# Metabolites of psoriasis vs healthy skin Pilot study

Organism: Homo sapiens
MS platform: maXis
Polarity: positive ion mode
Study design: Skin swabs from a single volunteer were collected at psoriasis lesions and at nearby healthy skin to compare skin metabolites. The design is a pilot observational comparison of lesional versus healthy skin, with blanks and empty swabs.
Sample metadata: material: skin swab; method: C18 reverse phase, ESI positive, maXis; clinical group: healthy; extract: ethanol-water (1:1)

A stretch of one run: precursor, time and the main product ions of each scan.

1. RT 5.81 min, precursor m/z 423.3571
78.9953 : 7; 97.0912 : 14; 137.9226 : 8; 140.0684 : 6; 141.0688 : 6; 155.0686 : 14; 197.1227 : 7; 224.1189 : 9; 231.0373 : 9; 245.0682 : 7; 250.9475 : 13; 263.0861 : 7; 271.1697 : 13; 277.1869 : 7; 288.1423 : 10; 293.1990 : 7; 319.8604 : 12; 320.2961 : 100; 320.3761 : 8; 321.2951 : 30; 322.3047 : 9; 345.1620 : 7; 360.1310 : 8; 374.2248 : 9; 380.9112 : 9; 390.2366 : 8; 403.2876 : 7; 423.3576 : 9

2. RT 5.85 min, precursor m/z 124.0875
91.0265 : 73; 97.0736 : 33; 100.0298 : 38; 124.0889 : 100

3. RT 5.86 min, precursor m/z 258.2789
96.0870 : 13; 164.0831 : 22; 167.1454 : 21; 179.1797 : 10; 193.0384 : 15; 203.1268 : 16; 207.1070 : 14; 211.1316 : 13; 211.2067 : 11; 221.2148 : 12; 225.1618 : 18; 237.1263 : 9; 241.1566 : 14; 241.2677 : 10; 256.2375 : 11; 256.3011 : 11; 258.2796 : 100

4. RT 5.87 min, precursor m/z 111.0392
81.5224 : 29; 90.5225 : 89; 98.5127 : 49; 100.0140 : 22; 108.5382 : 53; 109.5139 : 100

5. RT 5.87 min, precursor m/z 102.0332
79.0218 : 56; 88.0229 : 100; 97.0286 : 54; 99.8967 : 14

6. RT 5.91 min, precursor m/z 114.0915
105.1254 : 5; 114.0906 : 100

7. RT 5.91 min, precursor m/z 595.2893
143.1114 : 25; 155.1082 : 28; 161.0996 : 20; 167.0760 : 30; 203.0757 : 33; 239.1233 : 26; 241.1503 : 22; 243.1208 : 21; 283.0200 : 62; 305.2166 : 36; 337.0994 : 59; 355.2808 : 24; 371.2273 : 24; 406.2632 : 20; 413.2126 : 27; 435.2393 : 29; 481.3051 : 20; 527.1605 : 20; 548.8916 : 26; 550.1265 : 20; 559.2798 : 26; 575.3214 : 23; 576.3804 : 22; 578.2767 : 21; 592.3974 : 22; 593.3246 : 43; 593.3728 : 28; 595.2885 : 100

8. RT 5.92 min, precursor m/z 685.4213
149.0968 : 34; 184.1688 : 31; 225.1259 : 27; 225.1647 : 23; 227.1288 : 24; 263.1344 : 32; 275.1946 : 25; 345.2062 : 24; 353.1856 : 34; 357.1944 : 28; 363.1932 : 28; 376.1461 : 27; 376.7209 : 30; 413.2975 : 31; 424.2978 : 28; 426.1630 : 25; 426.7295 : 30; 451.1419 : 25; 458.3571 : 35; 478.2092 : 29; 483.3090 : 38; 510.3673 : 24; 523.3289 : 28; 539.3115 : 29; 682.4269 : 24; 683.3707 : 44; 683.4192 : 36; 685.4272 : 100

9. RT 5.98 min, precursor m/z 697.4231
109.1010 : 36; 138.1375 : 34; 143.0853 : 34; 145.1281 : 29; 156.1722 : 31; 161.0946 : 36; 175.1131 : 37; 191.1428 : 33; 199.0870 : 30; 211.1201 : 33; 225.0156 : 41; 266.0902 : 35; 307.1961 : 30; 333.2523 : 30; 385.1912 : 30; 395.1966 : 33; 398.2296 : 31; 425.2608 : 34; 465.2609 : 31; 469.2573 : 35; 482.3089 : 36; 579.3674 : 31; 591.3869 : 29; 613.8981 : 31; 679.4204 : 29; 694.4081 : 31; 695.3696 : 42; 697.4192 : 100

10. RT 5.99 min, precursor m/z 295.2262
93.0730 : 90; 105.0664 : 69; 115.9617 : 63; 149.1333 : 84; 155.0835 : 67; 158.9671 : 100; 171.1373 : 63; 200.0952 : 59; 201.0468 : 63; 207.1785 : 76; 213.1904 : 86; 229.0714 : 77; 237.2304 : 84; 238.0057 : 83; 251.1996 : 64; 261.2258 : 61; 273.0751 : 54; 277.1870 : 56; 279.1963 : 67; 279.2295 : 49; 295.2283 : 96

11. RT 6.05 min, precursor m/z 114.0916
82.5379 : 41; 114.0933 : 100

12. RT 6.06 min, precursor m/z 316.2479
95.0867 : 48; 97.0599 : 48; 109.0671 : 43; 147.0793 : 47; 149.0579 : 100; 150.0621 : 52; 153.0306 : 52; 171.0983 : 29; 176.0219 : 19; 217.1885 : 47; 218.1975 : 39; 253.2139 : 33; 268.2954 : 36; 274.1471 : 48; 279.2229 : 32; 280.2370 : 31; 286.1448 : 9; 297.2982 : 46; 298.1592 : 46; 298.3116 : 55; 299.1864 : 37; 299.2586 : 51; 299.3240 : 33; 306.9419 : 66; 311.0583 : 38; 316.2443 : 37

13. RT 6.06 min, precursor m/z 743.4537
159.0674 : 41; 174.0624 : 53; 227.1336 : 100; 253.1569 : 44; 263.0798 : 42; 263.2443 : 58; 275.1981 : 46; 287.1613 : 44; 322.1935 : 42; 345.1991 : 40; 347.3298 : 53; 361.6532 : 44; 364.6877 : 51; 371.1892 : 46; 413.3099 : 43; 415.2445 : 67; 493.7579 : 44; 535.1741 : 56; 537.3331 : 47; 549.1109 : 57; 551.3212 : 53; 568.2816 : 55; 599.2349 : 59; 626.4131 : 64; 694.1620 : 46; 707.4556 : 70; 741.4534 : 74; 743.4465 : 50

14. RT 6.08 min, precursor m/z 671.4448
140.0673 : 11; 155.1307 : 9; 159.1152 : 9; 171.1011 : 10; 173.0961 : 10; 183.1400 : 10; 203.1044 : 9; 205.1180 : 12; 221.0318 : 9; 253.1382 : 13; 261.2422 : 10; 275.1819 : 11; 296.2369 : 12; 307.0223 : 9; 317.1008 : 13; 325.1588 : 11; 331.1765 : 11; 363.1995 : 11; 441.9889 : 10; 456.8865 : 10; 487.2936 : 11; 511.3467 : 17; 512.3372 : 12; 523.2752 : 10; 626.9812 : 10; 653.4242 : 11; 669.3957 : 15; 671.4512 : 100

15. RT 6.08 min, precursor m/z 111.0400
96.0100 : 62; 98.1225 : 29; 98.5106 : 100; 98.5582 : 9; 98.7398 : 28; 99.0106 : 63; 108.5178 : 23; 109.5120 : 48

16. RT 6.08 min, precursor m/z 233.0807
113.8692 : 15; 159.0023 : 44; 163.0943 : 32; 179.1161 : 40; 197.0504 : 19; 200.0786 : 33; 201.0133 : 11; 210.8547 : 25; 229.9873 : 36; 233.0778 : 100

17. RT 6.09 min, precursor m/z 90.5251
79.0165 : 14; 79.5174 : 31; 88.0236 : 100

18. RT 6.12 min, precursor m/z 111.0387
91.0265 : 85; 96.0110 : 100; 99.0135 : 92; 100.0139 : 62

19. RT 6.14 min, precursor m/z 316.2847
88.0749 : 29; 104.1088 : 18; 105.0378 : 20; 106.0866 : 100; 125.0938 : 16; 149.0604 : 12; 150.1010 : 9; 159.0046 : 12; 169.0527 : 13; 187.1185 : 24; 219.1411 : 13; 219.2117 : 14; 230.0985 : 9; 255.1249 : 22; 255.2314 : 11; 255.2773 : 13; 257.2504 : 10; 264.1674 : 16; 268.3024 : 13; 279.2660 : 19; 280.3027 : 15; 298.2792 : 11; 298.3080 : 45; 298.3410 : 14; 299.2915 : 17; 299.3342 : 7; 314.2358 : 12; 316.2867 : 53

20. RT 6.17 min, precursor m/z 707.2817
135.1145 : 4; 137.0602 : 4; 151.1258 : 4; 163.0793 : 4; 184.0772 : 5; 189.1144 : 4; 191.1099 : 4; 201.1512 : 4; 225.1469 : 4; 239.1511 : 4; 249.1480 : 4; 263.1766 : 4; 281.2363 : 5; 343.1375 : 4; 365.1362 : 100; 365.2093 : 4; 366.1427 : 26; 367.1357 : 15; 367.2319 : 4; 395.2481 : 7; 405.2944 : 4; 445.3131 : 4; 481.2487 : 4; 481.3360 : 4; 487.3560 : 4; 525.3367 : 4; 527.2978 : 4; 530.3378 : 4

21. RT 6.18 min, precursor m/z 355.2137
107.0235 : 47; 107.0714 : 100; 108.0751 : 42; 113.0559 : 41; 169.0011 : 30; 169.1226 : 37; 187.0249 : 63; 187.8290 : 39; 215.1047 : 41; 272.9963 : 31; 275.2581 : 50; 284.0470 : 39; 296.2934 : 49; 303.1573 : 53; 304.1377 : 47; 309.2029 : 31; 310.0284 : 33; 312.1673 : 38; 319.1818 : 34; 319.2280 : 29; 322.6898 : 35; 331.3064 : 32; 332.3094 : 31; 338.3377 : 34; 339.1983 : 31; 339.2562 : 31; 349.2145 : 45; 353.2622 : 34

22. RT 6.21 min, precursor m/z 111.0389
79.0166 : 86; 87.0074 : 100; 88.0238 : 97; 89.0404 : 75; 91.9774 : 14; 96.0112 : 87; 97.0307 : 70; 99.0107 : 91; 111.0380 : 16

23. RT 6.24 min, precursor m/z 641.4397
125.0984 : 51; 137.1292 : 55; 179.0309 : 59; 189.1665 : 57; 193.1270 : 70; 195.1212 : 55; 223.1477 : 58; 227.1313 : 58; 243.1490 : 58; 279.1766 : 81; 335.2239 : 60; 417.3147 : 86; 418.7923 : 52; 419.2521 : 53; 435.2316 : 58; 465.3147 : 58; 466.2909 : 62; 482.2395 : 57; 573.1641 : 55; 579.4158 : 100; 592.4175 : 52; 605.4199 : 53; 623.4369 : 86; 626.4214 : 54; 631.8386 : 58; 638.4411 : 60; 639.4153 : 67; 639.8540 : 60

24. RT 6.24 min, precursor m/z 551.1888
95.0106 : 44; 105.0359 : 33; 149.0594 : 100; 150.9939 : 23; 177.1315 : 23; 187.1404 : 30; 193.0882 : 57; 203.0589 : 25; 221.2061 : 29; 234.9184 : 32; 239.1512 : 24; 240.0313 : 24; 267.1161 : 25; 267.1649 : 23; 314.0318 : 27; 335.1605 : 36; 339.9854 : 25; 341.1094 : 38; 387.1956 : 22; 391.2037 : 24; 441.2910 : 23; 469.2705 : 23; 497.3915 : 27; 508.9991 : 23; 514.0392 : 43; 526.9786 : 29; 548.2358 : 22; 549.3014 : 23

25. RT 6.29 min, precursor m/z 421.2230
106.0508 : 49; 107.0481 : 54; 133.1001 : 64; 149.0192 : 27; 171.1398 : 52; 180.9858 : 30; 183.1020 : 43; 189.1636 : 46; 212.9901 : 53; 241.0146 : 51; 245.0714 : 57; 271.1665 : 54; 283.1497 : 30; 303.0672 : 40; 339.1572 : 29; 341.2668 : 100; 342.1769 : 44; 342.2688 : 52; 358.2021 : 47; 359.2602 : 20; 363.1934 : 49; 365.1345 : 63; 366.1392 : 30; 401.7003 : 38; 402.2663 : 23; 402.4338 : 19; 417.6861 : 21; 421.2176 : 30

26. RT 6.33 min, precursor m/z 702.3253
105.0335 : 7; 163.0753 : 100; 164.0789 : 18; 171.1007 : 5; 343.1530 : 46; 344.1602 : 7; 360.1812 : 5; 361.1856 : 4; 365.1359 : 21; 366.1410 : 4

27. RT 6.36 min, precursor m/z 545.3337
89.0590 : 35; 107.0840 : 47; 127.0782 : 51; 135.0497 : 49; 177.1180 : 52; 198.1427 : 41; 213.1168 : 54; 237.1538 : 41; 270.2538 : 44; 287.0836 : 35; 310.8969 : 37; 351.2977 : 41; 355.2621 : 45; 357.2282 : 36; 366.2076 : 34; 371.2387 : 39; 383.2094 : 43; 384.2127 : 48; 401.2063 : 100; 423.1315 : 43; 446.7360 : 48; 449.2606 : 43; 451.2221 : 36; 466.2517 : 43; 507.5150 : 37; 513.3221 : 39; 528.3259 : 61; 536.4023 : 35

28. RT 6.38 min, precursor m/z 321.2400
109.1003 : 45; 149.0605 : 58; 159.0022 : 15; 175.1473 : 30; 189.0679 : 25; 194.0535 : 27; 263.2379 : 32; 276.8727 : 49; 277.1837 : 30; 313.0917 : 33; 321.2432 : 100

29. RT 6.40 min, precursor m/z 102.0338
79.0165 : 100; 84.9685 : 48; 88.0240 : 86; 97.0266 : 46

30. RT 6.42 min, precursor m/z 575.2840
88.0470 : 15; 89.0722 : 19; 109.0651 : 16; 113.0623 : 16; 121.0672 : 17; 133.0841 : 17; 163.1449 : 14; 199.1263 : 21; 205.1093 : 19; 243.1442 : 16; 255.1599 : 14; 259.1640 : 18; 265.1637 : 15; 337.2015 : 18; 349.2182 : 14; 354.2327 : 15; 360.3577 : 16; 423.2178 : 16; 434.1703 : 15; 456.3376 : 17; 495.3230 : 24; 508.8374 : 20; 517.3254 : 15; 531.1210 : 15; 555.3897 : 14; 570.0317 : 17; 573.4261 : 14; 575.2825 : 100
